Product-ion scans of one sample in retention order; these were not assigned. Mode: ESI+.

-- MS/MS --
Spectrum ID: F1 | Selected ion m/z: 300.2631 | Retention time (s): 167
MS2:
298.1652 ... 29
287.9146 ... 26
287.1619 ... 28
276.2384 ... 25
272.0695 ... 25
263.7329 ... 28
261.9130 ... 24
257.2459 ... 26
252.2026 ... 29
243.8988 ... 24
242.1023 ... 32
240.9856 ... 100
237.1479 ... 27
229.0738 ... 23
222.0046 ... 23
221.1149 ... 33
219.9689 ... 24
216.1860 ... 25
211.1440 ... 23
204.0465 ... 28
197.9766 ... 24
197.1122 ... 26
190.9325 ... 23
178.0123 ... 28
170.0567 ... 29
165.9086 ... 30
162.9706 ... 96
160.9899 ... 24
157.1316 ... 24
148.9695 ... 43
140.1399 ... 34
140.0694 ... 29
135.0713 ... 26
130.1231 ... 28

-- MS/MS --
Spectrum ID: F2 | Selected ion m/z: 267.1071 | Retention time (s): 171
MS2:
265.1402 ... 100
265.1028 ... 83
249.1089 ... 59
248.1301 ... 53
236.0705 ... 51
231.1664 ... 45
229.1252 ... 66
222.1626 ... 46
222.1145 ... 43
222.0730 ... 48
221.9870 ... 42
221.1124 ... 97
219.0520 ... 45
209.0744 ... 85
204.0751 ... 42
203.1039 ... 39
199.1099 ... 41
195.0360 ... 47
193.1283 ... 41
193.0785 ... 66
191.1115 ... 40
189.1273 ... 84
160.0872 ... 41
155.1099 ... 83
148.9915 ... 46
147.0591 ... 40
144.0263 ... 44
138.9927 ... 40
131.0877 ... 46
128.9950 ... 37
127.1053 ... 38
126.9493 ... 48
109.0750 ... 48
107.0865 ... 45
105.0734 ... 59
71.0094 ... 37

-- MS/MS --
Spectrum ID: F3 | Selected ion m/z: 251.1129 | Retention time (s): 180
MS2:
249.1456 ... 17
249.1064 ... 100
244.1323 ... 14
242.0964 ... 10
239.0925 ... 8
235.1296 ... 8
233.1453 ... 9
229.0801 ... 11
224.0559 ... 11
220.0991 ... 13
217.1971 ... 14
217.0241 ... 9
211.9816 ... 9
210.1246 ... 10
207.2143 ... 12
206.1361 ... 10
205.1172 ... 9
202.0331 ... 10
196.1690 ... 11
196.1189 ... 13
195.1111 ... 9
188.1268 ... 9
180.1140 ... 10
178.9859 ... 9
176.1427 ... 11
175.0718 ... 10
169.0954 ... 10
159.0338 ... 12
145.1009 ... 11
128.0586 ... 9
127.0739 ... 10
115.0757 ... 12
107.0494 ... 13
101.1025 ... 11
91.0563 ... 10

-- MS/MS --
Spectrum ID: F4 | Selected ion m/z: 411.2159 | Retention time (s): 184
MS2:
409.2137 ... 55
377.2342 ... 15
376.2229 ... 12
366.1939 ... 17
365.1914 ... 100
363.1837 ... 22
357.1249 ... 15
352.2892 ... 16
336.1909 ... 15
335.1838 ... 12
324.1821 ... 17
323.1810 ... 15
323.1470 ... 12
306.1779 ... 17
306.1137 ... 13
298.1745 ... 12
291.0779 ... 13
281.1731 ... 15
277.2129 ... 16
275.1546 ... 12
262.1549 ... 46
256.0580 ... 13
249.1457 ... 13
235.1373 ... 19
223.1266 ... 47
223.0927 ... 18
207.0372 ... 12
199.0901 ... 12
195.1332 ... 14
195.1001 ... 12
182.0934 ... 14
179.1429 ... 12
158.1138 ... 12
147.1242 ... 12
144.0570 ... 12
131.0922 ... 15

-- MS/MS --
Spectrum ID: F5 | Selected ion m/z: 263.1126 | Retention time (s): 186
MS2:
261.2472 ... 13
261.1732 ... 14
261.1285 ... 100
249.0866 ... 12
247.1740 ... 15
244.0889 ... 13
239.1110 ... 13
237.2005 ... 18
236.0309 ... 12
229.0200 ... 14
220.1405 ... 12
209.1478 ... 12
207.1377 ... 22
203.2515 ... 13
201.0865 ... 13
199.0960 ... 22
197.1209 ... 15
191.0016 ... 15
188.0723 ... 13
187.1098 ... 18
185.0492 ... 14
180.9807 ... 12
173.0913 ... 14
171.0707 ... 13
169.0178 ... 17
168.0204 ... 13
167.0826 ... 12
163.1084 ... 13
159.1192 ... 13
153.1209 ... 12
151.1128 ... 14
147.0818 ... 12
138.0323 ... 15
135.1178 ... 13
123.0781 ... 12
110.9728 ... 13

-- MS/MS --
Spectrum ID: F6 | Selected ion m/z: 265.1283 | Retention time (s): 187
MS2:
263.2036 ... 4
263.1250 ... 100
262.1133 ... 5
249.1934 ... 4
249.0835 ... 4
249.0520 ... 5
248.1827 ... 6
247.1702 ... 9
247.1298 ... 5
247.0990 ... 5
235.0884 ... 6
233.1987 ... 4
213.0373 ... 4
210.1164 ... 4
209.1349 ... 5
208.9981 ... 4
197.1321 ... 4
196.0995 ... 4
186.1574 ... 4
185.9384 ... 4
166.0833 ... 4
165.0537 ... 4
162.9762 ... 4
153.0544 ... 4
149.1010 ... 4
145.0626 ... 4
138.0300 ... 4
136.0866 ... 4
135.0392 ... 4
133.9980 ... 6
133.0930 ... 5
132.8439 ... 4
128.0632 ... 5
119.0882 ... 4
107.0454 ... 4
95.0847 ... 5

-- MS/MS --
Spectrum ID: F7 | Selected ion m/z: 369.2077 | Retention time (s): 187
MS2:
367.3229 ... 24
367.1358 ... 100
351.1941 ... 27
346.0931 ... 28
339.1264 ... 24
335.2085 ... 23
308.1967 ... 25
302.1536 ... 28
295.1059 ... 31
292.1149 ... 25
291.2324 ... 34
283.1159 ... 40
282.1455 ... 26
281.1342 ... 73
264.1409 ... 27
256.2048 ... 25
253.1408 ... 23
251.1181 ... 48
243.0855 ... 30
234.1206 ... 30
223.1423 ... 25
209.1147 ... 45
205.0717 ... 24
201.1712 ... 30
190.1252 ... 28
184.0785 ... 23
167.1058 ... 28
160.9952 ... 30
157.0621 ... 24
155.1051 ... 29
149.0961 ... 23
145.0986 ... 46
145.0123 ... 24
133.0849 ... 23
124.9937 ... 31
119.0817 ... 26

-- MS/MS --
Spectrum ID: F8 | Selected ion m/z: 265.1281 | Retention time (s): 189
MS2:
263.1606 ... 12
263.1246 ... 100
254.0937 ... 4
249.0740 ... 6
247.1324 ... 7
246.9926 ... 4
241.0694 ... 4
229.1585 ... 6
221.1517 ... 4
218.0840 ... 4
211.1213 ... 4
211.0663 ... 4
208.0496 ... 5
205.2028 ... 5
201.1317 ... 4
193.1256 ... 6
191.1144 ... 4
187.0812 ... 5
185.1250 ... 4
175.1114 ... 4
155.1100 ... 4
153.0864 ... 6
140.8292 ... 4
139.0374 ... 4
137.0985 ... 4
134.0487 ... 4
133.0862 ... 5
131.0787 ... 4
129.9872 ... 4
123.0872 ... 4
122.1087 ... 5
121.1011 ... 4
120.0587 ... 6
116.0450 ... 4
110.9750 ... 4
108.8902 ... 4

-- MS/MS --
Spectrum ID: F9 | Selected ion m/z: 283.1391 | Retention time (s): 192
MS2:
281.1365 ... 15
265.2563 ... 7
265.1836 ... 6
251.1169 ... 11
247.1708 ... 5
239.1281 ... 6
237.1882 ... 7
235.0595 ... 6
224.1424 ... 8
219.0080 ... 6
211.0690 ... 6
208.8834 ... 5
204.1073 ... 6
203.1036 ... 100
202.9084 ... 6
189.1658 ... 6
188.1078 ... 5
183.1157 ... 5
181.1173 ... 5
177.1586 ... 6
173.1337 ... 5
170.1038 ... 5
169.1156 ... 6
167.0943 ... 5
164.1141 ... 7
162.9813 ... 5
140.0767 ... 6
137.0170 ... 6
125.0582 ... 5
122.0340 ... 6
117.0765 ... 7
107.0989 ... 7
107.0804 ... 6
105.0653 ... 6
103.0006 ... 5
101.0056 ... 7

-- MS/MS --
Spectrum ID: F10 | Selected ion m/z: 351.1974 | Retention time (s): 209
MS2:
349.1852 ... 16
333.2002 ... 24
319.1927 ... 14
317.2096 ... 27
316.1963 ... 17
315.2000 ... 15
297.1349 ... 11
295.1815 ... 13
292.1659 ... 12
291.1597 ... 14
282.0585 ... 10
279.1229 ... 12
277.1386 ... 11
275.1140 ... 10
263.1224 ... 29
262.1550 ... 11
261.1185 ... 13
247.0629 ... 9
232.1300 ... 10
223.1710 ... 14
223.1222 ... 13
222.1237 ... 26
221.1115 ... 13
208.1022 ... 10
207.0971 ... 100
195.0993 ... 13
194.0871 ... 16
193.0842 ... 23
191.1056 ... 26
181.1226 ... 10
167.1098 ... 10
157.0995 ... 9
151.0884 ... 9
143.1413 ... 25
131.0847 ... 12
111.0505 ... 9

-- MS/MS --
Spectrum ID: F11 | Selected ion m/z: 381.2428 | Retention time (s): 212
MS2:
379.2424 ... 100
379.1979 ... 63
379.1415 ... 52
366.1298 ... 52
360.2356 ... 58
351.1175 ... 56
348.1624 ... 51
336.2187 ... 51
335.2121 ... 57
322.1107 ... 49
317.1693 ... 57
309.1338 ... 50
305.0981 ... 50
299.2006 ... 53
281.1133 ... 51
274.1324 ... 50
270.1005 ... 60
263.0648 ... 65
237.1392 ... 57
235.1330 ... 62
229.0230 ... 52
228.0391 ... 59
221.1251 ... 69
221.0215 ... 57
217.0829 ... 50
209.1334 ... 77
195.0640 ... 48
176.0239 ... 57
175.1087 ... 48
166.0936 ... 59
157.0945 ... 59
155.0633 ... 50
143.0854 ... 62
137.0584 ... 65
119.0533 ... 59
112.0849 ... 63

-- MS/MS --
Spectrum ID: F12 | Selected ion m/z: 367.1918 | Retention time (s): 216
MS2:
350.2126 ... 11
349.1996 ... 11
334.2071 ... 18
333.2005 ... 90
331.1927 ... 20
327.1250 ... 14
318.2139 ... 15
317.2170 ... 11
311.1837 ... 13
303.3687 ... 10
295.1191 ... 12
285.1082 ... 10
279.1147 ... 12
261.1245 ... 11
252.0785 ... 10
247.1299 ... 14
236.1215 ... 10
235.1364 ... 17
233.1129 ... 12
227.1229 ... 10
223.1146 ... 10
222.1153 ... 18
221.1095 ... 27
219.0990 ... 28
208.1339 ... 10
207.0987 ... 100
206.8195 ... 10
193.0811 ... 18
190.0672 ... 13
179.1375 ... 13
179.1082 ... 10
168.1028 ... 10
166.1061 ... 14
165.0842 ... 18
121.0989 ... 10
119.0493 ... 11

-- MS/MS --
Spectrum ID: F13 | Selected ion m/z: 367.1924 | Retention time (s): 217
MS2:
349.1940 ... 6
334.2054 ... 6
333.2016 ... 56
317.2071 ... 5
315.1960 ... 3
311.1802 ... 3
279.1191 ... 11
275.1255 ... 5
267.1188 ... 4
263.1643 ... 3
261.0974 ... 3
251.1352 ... 5
247.1317 ... 3
242.1372 ... 3
237.1172 ... 6
235.1252 ... 3
222.1256 ... 3
221.1147 ... 26
219.0918 ... 3
217.1190 ... 4
211.0659 ... 5
208.1023 ... 8
207.0982 ... 100
205.1201 ... 11
198.0914 ... 3
195.0921 ... 5
191.1029 ... 5
181.0835 ... 8
175.1084 ... 5
166.0926 ... 3
165.0866 ... 4
161.0530 ... 3
155.1023 ... 4
149.0934 ... 3
137.0581 ... 5
135.0786 ... 7

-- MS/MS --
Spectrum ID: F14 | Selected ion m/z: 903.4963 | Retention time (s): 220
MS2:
618.3141 ... 7
617.3376 ... 10
616.3448 ... 37
615.3394 ... 100
613.3620 ... 6
455.2412 ... 7
400.1683 ... 6
362.0842 ... 6
327.2062 ... 7
327.1450 ... 18
313.1298 ... 20
310.1381 ... 8
309.1364 ... 29
295.1202 ... 22
293.1381 ... 8
291.1299 ... 8
283.1277 ... 8
279.1219 ... 8
278.1118 ... 13
277.1109 ... 31
270.1471 ... 6
269.1359 ... 11
267.1216 ... 9
259.1085 ... 6
252.1334 ... 6
251.1329 ... 32
237.1131 ... 14
233.1190 ... 35
217.0414 ... 6
211.0978 ... 6
188.0447 ... 7
181.0125 ... 6
179.1401 ... 6
158.9973 ... 12
140.9847 ... 27
124.9912 ... 6

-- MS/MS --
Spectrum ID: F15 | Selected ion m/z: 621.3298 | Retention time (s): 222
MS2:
615.3436 ... 22
336.1833 ... 10
335.2181 ... 5
335.1708 ... 5
334.1656 ... 20
333.2046 ... 9
333.1631 ... 100
331.1516 ... 4
316.1608 ... 5
315.1505 ... 13
295.1228 ... 5
294.2191 ... 11
283.1265 ... 8
279.1377 ... 5
277.2132 ... 5
277.1116 ... 12
271.1633 ... 5
255.0904 ... 5
253.0718 ... 5
240.1721 ... 6
239.1619 ... 5
239.1385 ... 4
239.0600 ... 7
237.0770 ... 6
229.0720 ... 8
227.0625 ... 7
224.0697 ... 5
212.0657 ... 6
211.0624 ... 9
181.0554 ... 8
179.1412 ... 7
159.0029 ... 8
143.1423 ... 7
140.9843 ... 7
115.0123 ... 7
105.0684 ... 5

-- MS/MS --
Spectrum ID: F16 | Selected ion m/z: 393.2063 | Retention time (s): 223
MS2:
391.2132 ... 63
375.2164 ... 42
319.1914 ... 25
313.1925 ... 27
312.1813 ... 48
311.0965 ... 22
284.1515 ... 22
279.1522 ... 34
261.1505 ... 27
251.1262 ... 23
250.1513 ... 50
249.1434 ... 26
247.1322 ... 37
246.1923 ... 22
235.1293 ... 100
229.1584 ... 34
227.1681 ... 23
221.1605 ... 24
216.0020 ... 33
211.1749 ... 24
207.0977 ... 38
205.0871 ... 23
194.1237 ... 26
191.0674 ... 25
174.9533 ... 23
167.0980 ... 25
163.9865 ... 23
161.0984 ... 23
160.9573 ... 22
157.0096 ... 23
155.0852 ... 25
149.0941 ... 25
147.0784 ... 32
141.1056 ... 36
135.0761 ... 41
123.0872 ... 24

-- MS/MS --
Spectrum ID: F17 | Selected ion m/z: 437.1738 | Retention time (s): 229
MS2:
435.2267 ... 100
421.2144 ... 52
403.2236 ... 53
395.1707 ... 66
392.1654 ... 49
381.2453 ... 50
359.2161 ... 57
347.1964 ... 49
335.2366 ... 66
335.2111 ... 47
334.0169 ... 76
303.1222 ... 57
302.1042 ... 47
295.2658 ... 53
295.1537 ... 51
292.1038 ... 47
286.1439 ... 53
274.1217 ... 61
269.8936 ... 60
269.0702 ... 58
267.0628 ... 60
265.1828 ... 48
255.0616 ... 62
250.1425 ... 50
245.0687 ... 51
231.0842 ... 48
217.0294 ... 52
203.1800 ... 46
185.1543 ... 49
183.0323 ... 49
177.0468 ... 52
168.9138 ... 54
166.9998 ... 50
143.1413 ... 51
143.1031 ... 46
128.9608 ... 52

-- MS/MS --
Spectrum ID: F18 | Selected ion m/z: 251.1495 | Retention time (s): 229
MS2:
249.1210 ... 59
221.1866 ... 61
221.1495 ... 54
217.1878 ... 57
209.1500 ... 85
207.1714 ... 57
203.1346 ... 74
197.0888 ... 71
192.0478 ... 72
187.1503 ... 79
180.1109 ... 66
179.1478 ... 62
169.0872 ... 74
165.1786 ... 69
163.1486 ... 100
161.1306 ... 77
158.9707 ... 66
151.0781 ... 72
134.0714 ... 77
123.0758 ... 57
122.0160 ... 64
121.0615 ... 62
111.0774 ... 57
97.0283 ... 59

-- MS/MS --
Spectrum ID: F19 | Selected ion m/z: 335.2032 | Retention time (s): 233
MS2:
333.1614 ... 53
319.2261 ... 34
317.2136 ... 45
315.1971 ... 48
301.2262 ... 28
299.2009 ... 30
298.0364 ... 39
295.1841 ... 100
283.2094 ... 28
279.2473 ... 33
277.1923 ... 29
271.1630 ... 63
268.0270 ... 34
265.1606 ... 31
242.1955 ... 39
239.1324 ... 28
235.1497 ... 45
229.0047 ... 28
219.0932 ... 34
213.1214 ... 29
199.0930 ... 34
197.1292 ... 31
187.1180 ... 29
185.1330 ... 27
183.1182 ... 37
167.8423 ... 27
161.1239 ... 27
152.1151 ... 27
151.1047 ... 36
149.1009 ... 37
134.9488 ... 29
131.0857 ... 27
128.9860 ... 42
128.9498 ... 27
119.0823 ... 27
117.9978 ... 33

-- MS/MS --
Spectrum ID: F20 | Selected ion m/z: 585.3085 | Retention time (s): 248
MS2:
585.3110 ... 8
583.3311 ... 6
555.2604 ... 10
551.3067 ... 5
539.3543 ... 8
522.3002 ... 9
515.1467 ... 9
492.1659 ... 9
482.2545 ... 9
459.0551 ... 11
424.0670 ... 11
387.0865 ... 11
332.1833 ... 12
331.0851 ... 8
319.1844 ... 9
316.1567 ... 30
315.2102 ... 10
315.1549 ... 100
313.1678 ... 8
311.1493 ... 11
254.1254 ... 8
239.1371 ... 9
221.1487 ... 9
216.0342 ... 9
207.0861 ... 8
179.1402 ... 9
98.9764 ... 8

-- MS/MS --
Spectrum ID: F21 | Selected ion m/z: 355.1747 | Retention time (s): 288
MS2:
338.0748 ... 22
326.1930 ... 45
325.1816 ... 100
302.9079 ... 23
292.1995 ... 23
289.1725 ... 24
288.9187 ... 22
279.1974 ... 23
277.1707 ... 19
271.1053 ... 20
261.1803 ... 46
235.1355 ... 19
233.1862 ... 22
232.9735 ... 19
183.9676 ... 23
179.1456 ... 20
150.0624 ... 24
149.0517 ... 29
105.0692 ... 23

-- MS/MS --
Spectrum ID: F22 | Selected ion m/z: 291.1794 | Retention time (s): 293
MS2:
289.1497 ... 29
289.0680 ... 24
275.1972 ... 22
273.2133 ... 38
266.0822 ... 23
261.1378 ... 27
256.1634 ... 30
255.1673 ... 24
253.1910 ... 29
249.1055 ... 22
247.0928 ... 33
238.9326 ... 25
233.0896 ... 100
229.0742 ... 38
226.2213 ... 24
223.9310 ... 34
221.1488 ... 22
217.1914 ... 27
216.9363 ... 25
213.0925 ... 22
211.0593 ... 49
208.8054 ... 23
194.0756 ... 27
189.1604 ... 24
189.1248 ... 30
181.0503 ... 21
170.0233 ... 26
161.1400 ... 39
160.1324 ... 85
151.1104 ... 31
146.1122 ... 25
142.1171 ... 28
141.1104 ... 28
140.1121 ... 25
132.1634 ... 31
87.9270 ... 23

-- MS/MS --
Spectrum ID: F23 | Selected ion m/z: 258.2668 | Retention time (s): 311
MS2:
256.2611 ... 100
256.1696 ... 59
242.0500 ... 58
240.2691 ... 55
224.0618 ... 62
208.1155 ... 89
207.1744 ... 53
204.1349 ... 64
199.1296 ... 78
189.1637 ... 66
189.0890 ... 56
151.1103 ... 59
128.9657 ... 56
127.1457 ... 58
121.1516 ... 75
115.0010 ... 58
107.0865 ... 80
105.9976 ... 66

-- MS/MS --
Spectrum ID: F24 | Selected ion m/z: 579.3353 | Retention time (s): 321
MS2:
545.2976 ... 9
353.1899 ... 9
334.1556 ... 12
325.2104 ... 9
323.2182 ... 34
322.1368 ... 14
321.2386 ... 17
321.1264 ... 26
320.2207 ... 15
319.2179 ... 18
309.2068 ... 9
307.0894 ... 10
305.1631 ... 12
304.1804 ... 9
303.1700 ... 9
303.1295 ... 9
302.1749 ... 30
301.1746 ... 100
299.1229 ... 9
297.1022 ... 8
296.9033 ... 9
293.1017 ... 9
289.1086 ... 8
280.1953 ... 19
279.1929 ... 10
271.1347 ... 10
270.2210 ... 9
270.0706 ... 8
263.1337 ... 8
251.1038 ... 8
237.0867 ... 9
232.0932 ... 8
218.0390 ... 9
208.0809 ... 10
205.1512 ... 9
165.1583 ... 9

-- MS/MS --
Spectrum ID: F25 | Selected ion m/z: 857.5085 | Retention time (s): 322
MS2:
605.3681 ... 2
581.3534 ... 2
580.3638 ... 3
579.3593 ... 10
573.3475 ... 3
303.1768 ... 3
302.1754 ... 22
301.1739 ... 100

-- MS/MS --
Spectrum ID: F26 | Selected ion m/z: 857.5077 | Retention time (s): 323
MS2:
581.3544 ... 3
580.3649 ... 6
579.3535 ... 10
574.3393 ... 3
573.3438 ... 2
303.1776 ... 2
302.1762 ... 20
301.1740 ... 100
295.1576 ... 2

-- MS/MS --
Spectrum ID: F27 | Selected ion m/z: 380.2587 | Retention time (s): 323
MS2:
378.2647 ... 13
378.2280 ... 14
378.1700 ... 18
364.2737 ... 21
363.2694 ... 27
362.2644 ... 100
348.2493 ... 25
346.2664 ... 16
341.1607 ... 16
333.2599 ... 16
332.2550 ... 16
330.2434 ... 31
314.1824 ... 24
313.1653 ... 16
308.1505 ... 16
301.1753 ... 10
296.1696 ... 14
296.1422 ... 19
295.1907 ... 21
295.1573 ... 14
283.2191 ... 26
281.1531 ... 16
281.0760 ... 15
280.1158 ... 17
275.1642 ... 26
263.1514 ... 19
263.1288 ... 32
261.1366 ... 14
207.1177 ... 13
206.1156 ... 63
205.1226 ... 20
152.0633 ... 23
151.1076 ... 16
122.0601 ... 16
118.0777 ... 29
111.1216 ... 20

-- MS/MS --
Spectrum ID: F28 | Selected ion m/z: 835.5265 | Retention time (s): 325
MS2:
581.3636 ... 4
580.3621 ... 19
579.3586 ... 63
551.3593 ... 2
302.1756 ... 14
301.1735 ... 100
295.1579 ... 2

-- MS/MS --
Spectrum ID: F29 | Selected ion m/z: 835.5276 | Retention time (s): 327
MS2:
832.5439 ... 4
787.4565 ... 4
584.5410 ... 4
582.3782 ... 10
581.3637 ... 7
581.2637 ... 3
580.3647 ... 23
579.4391 ... 4
579.3597 ... 66
577.2206 ... 3
575.3354 ... 4
562.3357 ... 5
553.2724 ... 3
551.3520 ... 4
549.2301 ... 4
537.2982 ... 3
519.0291 ... 3
499.2509 ... 5
447.2711 ... 4
405.3290 ... 5
365.2802 ... 3
347.2152 ... 3
319.1518 ... 3
313.1660 ... 6
308.1646 ... 3
303.1726 ... 4
302.1765 ... 25
301.1732 ... 100
299.7634 ... 3
295.1625 ... 7
281.1428 ... 4
263.1320 ... 3
258.9766 ... 3
233.1070 ... 3
215.0986 ... 4
191.1388 ... 3

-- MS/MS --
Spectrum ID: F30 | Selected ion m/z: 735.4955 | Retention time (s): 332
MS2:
674.6508 ... 5
639.1482 ... 6
536.1047 ... 6
530.9372 ... 5
506.2450 ... 5
501.4333 ... 5
499.1049 ... 5
466.1700 ... 5
399.2562 ... 5
398.2708 ... 14
397.2567 ... 10
396.3237 ... 6
396.2495 ... 100
396.1377 ... 5
393.2313 ... 6
380.2976 ... 5
380.2657 ... 6
366.2820 ... 6
365.2776 ... 5
364.2740 ... 6
363.2627 ... 11
362.2662 ... 23
361.2328 ... 4
359.2158 ... 5
359.1479 ... 5
343.2955 ... 6
323.2296 ... 5
301.1731 ... 5
298.1396 ... 8
244.0919 ... 6
239.0894 ... 5
225.0969 ... 7
207.8257 ... 5
206.1178 ... 6
205.0317 ... 6
158.9635 ... 7

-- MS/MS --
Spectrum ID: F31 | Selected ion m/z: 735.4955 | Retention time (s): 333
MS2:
733.4672 ... 5
720.1169 ... 7
692.0917 ... 6
625.0020 ... 6
620.0557 ... 6
582.9887 ... 5
447.1074 ... 6
436.9183 ... 6
431.1586 ... 6
399.2689 ... 5
399.0548 ... 4
398.2640 ... 17
397.2479 ... 22
396.2509 ... 100
394.1397 ... 6
388.1092 ... 5
380.2854 ... 8
379.1971 ... 4
365.2856 ... 4
365.1363 ... 5
364.2774 ... 15
363.2680 ... 14
362.2631 ... 24
361.2294 ... 5
341.2041 ... 6
332.9782 ... 5
301.1786 ... 5
266.1243 ... 6
227.9488 ... 5
225.1477 ... 6
221.1398 ... 6
189.0809 ... 5

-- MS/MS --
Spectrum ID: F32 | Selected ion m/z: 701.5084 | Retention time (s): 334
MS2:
699.3991 ... 6
685.3735 ... 5
626.3306 ... 10
613.7864 ... 7
511.1828 ... 6
498.8932 ... 6
487.1092 ... 7
437.1676 ... 6
435.1141 ... 6
430.9061 ... 6
398.2539 ... 7
396.2396 ... 6
380.2711 ... 6
375.1341 ... 6
365.2729 ... 8
364.2857 ... 21
363.2671 ... 36
362.3439 ... 5
362.2633 ... 100
361.2412 ... 6
353.1526 ... 7
350.0437 ... 6
349.1952 ... 6
339.2506 ... 7
339.1333 ... 6
325.0892 ... 5
311.1349 ... 7
307.0442 ... 8
305.1637 ... 6
301.1748 ... 11
226.9430 ... 7
174.0355 ... 11
147.0614 ... 6

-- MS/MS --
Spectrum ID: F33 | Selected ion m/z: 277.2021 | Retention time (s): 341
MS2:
275.2306 ... 39
275.1203 ... 76
273.9180 ... 52
273.1740 ... 51
261.2192 ... 60
254.2108 ... 40
253.2217 ... 50
246.9142 ... 44
235.1680 ... 42
233.0586 ... 42
216.9419 ... 48
213.1853 ... 45
210.1570 ... 39
209.1519 ... 84
207.1690 ... 39
207.0401 ... 54
195.9209 ... 100
195.1358 ... 48
191.1452 ... 47
181.1278 ... 53
177.1319 ... 53
174.9637 ... 42
173.1293 ... 45
162.9735 ... 39
161.1327 ... 38
158.9634 ... 44
157.1318 ... 41
151.1111 ... 39
137.1362 ... 97
136.9144 ... 39
133.1031 ... 49
121.0968 ... 53
121.0639 ... 41
119.0880 ... 44
109.0987 ... 72
95.0855 ... 38

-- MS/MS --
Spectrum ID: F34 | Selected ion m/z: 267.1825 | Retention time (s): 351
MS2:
251.1985 ... 7
239.1630 ... 7
227.1619 ... 9
224.1689 ... 7
222.1581 ... 10
207.1287 ... 6
201.0693 ... 10
193.1573 ... 29
190.9436 ... 9
183.0683 ... 9
183.0103 ... 8
181.1464 ... 7
180.1449 ... 14
179.1413 ... 100
179.0150 ... 7
170.9743 ... 6
162.1335 ... 8
139.0606 ... 7
137.0634 ... 6
131.0876 ... 7
125.0580 ... 7
123.1113 ... 7
123.0782 ... 8
109.0636 ... 9
105.0675 ... 8
98.9822 ... 7
95.0845 ... 7
95.0520 ... 9

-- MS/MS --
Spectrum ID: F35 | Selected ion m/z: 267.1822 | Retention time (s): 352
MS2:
265.1863 ... 6
252.1994 ... 5
249.1772 ... 5
233.1131 ... 6
222.1609 ... 12
199.2164 ... 7
197.0060 ... 5
194.1334 ... 6
193.1543 ... 4
183.1019 ... 5
180.1440 ... 17
179.1719 ... 14
179.1424 ... 100
175.1479 ... 6
167.1106 ... 5
166.0753 ... 8
165.0892 ... 6
159.1139 ... 6
137.1309 ... 8
137.0596 ... 16
124.1293 ... 7
124.0495 ... 7
120.0977 ... 6
109.0998 ... 5
109.0646 ... 5
97.9866 ... 7
95.0476 ... 6
78.0192 ... 7

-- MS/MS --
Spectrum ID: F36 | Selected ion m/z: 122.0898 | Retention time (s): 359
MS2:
114.9668 ... 39
108.0712 ... 34
107.0695 ... 100
106.0673 ... 35
81.0672 ... 30

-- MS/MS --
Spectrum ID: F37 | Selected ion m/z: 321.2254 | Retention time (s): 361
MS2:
319.2263 ... 100
319.1351 ... 42
305.8736 ... 51
303.2402 ... 47
303.1644 ... 53
301.2095 ... 75
284.2084 ... 47
279.0212 ... 71
277.0895 ... 45
276.2652 ... 64
260.1960 ... 45
246.8485 ... 61
239.0739 ... 64
207.1357 ... 62
205.1684 ... 57
205.0915 ... 58
191.1721 ... 48
179.1669 ... 47
142.1241 ... 49

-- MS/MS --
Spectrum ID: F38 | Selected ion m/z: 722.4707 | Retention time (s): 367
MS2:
719.4227 ... 73
707.5137 ... 70
706.4794 ... 59
705.4743 ... 80
673.0389 ... 75
672.4091 ... 68
649.7643 ... 64
601.7748 ... 64
566.8818 ... 71
494.8365 ... 70
456.7764 ... 64
450.8318 ... 73
410.8947 ... 75
409.1496 ... 71
374.9186 ... 66
371.1589 ... 91
369.1331 ... 70
347.1602 ... 100
293.2214 ... 98
247.2048 ... 77
209.0412 ... 91
207.1032 ... 84
135.1154 ... 91
135.0044 ... 71

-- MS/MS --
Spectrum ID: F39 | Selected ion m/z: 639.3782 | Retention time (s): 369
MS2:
637.3572 ... 54
635.4395 ... 59
625.3995 ... 57
596.1772 ... 57
594.2105 ... 84
572.0347 ... 55
569.1868 ... 72
562.4164 ... 62
555.0159 ... 54
553.3167 ... 57
553.2729 ... 100
549.7998 ... 55
543.7865 ... 55
542.9421 ... 54
536.7867 ... 52
518.8618 ... 54
517.2218 ... 59
500.7824 ... 75
492.1124 ... 54
446.2997 ... 55
419.1052 ... 57
416.9158 ... 64
413.1407 ... 52
387.2623 ... 68
361.2404 ... 57
339.0710 ... 75
337.2519 ... 71
333.1632 ... 62
293.1053 ... 67
288.9327 ... 54
276.1758 ... 67
257.1005 ... 100
235.0897 ... 54
217.0474 ... 65
188.1049 ... 97
144.0908 ... 80

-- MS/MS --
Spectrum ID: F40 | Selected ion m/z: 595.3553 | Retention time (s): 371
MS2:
593.3851 ... 73
583.1070 ... 79
553.0516 ... 69
552.3076 ... 67
542.2222 ... 77
532.0966 ... 89
513.1456 ... 81
509.2664 ... 81
498.2189 ... 71
482.0344 ... 79
477.1437 ... 87
469.2420 ... 67
453.2001 ... 81
381.1946 ... 69
373.0082 ... 75
355.0733 ... 90
353.2004 ... 81
337.2401 ... 81
335.1964 ... 69
329.9477 ... 69
309.1152 ... 100
303.1220 ... 89
291.1824 ... 89
286.9018 ... 71
281.0990 ... 87
280.8387 ... 69
279.1934 ... 83
277.1485 ... 71
239.0948 ... 73
192.0753 ... 71
156.0728 ... 85

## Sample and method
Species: Cyanobacteria
Instrument: maXis
Preparation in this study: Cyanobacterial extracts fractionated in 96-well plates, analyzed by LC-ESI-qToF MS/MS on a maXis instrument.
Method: LC-ESI-qToF MS/MS, maXis
Study: Cyanobacteria
Repository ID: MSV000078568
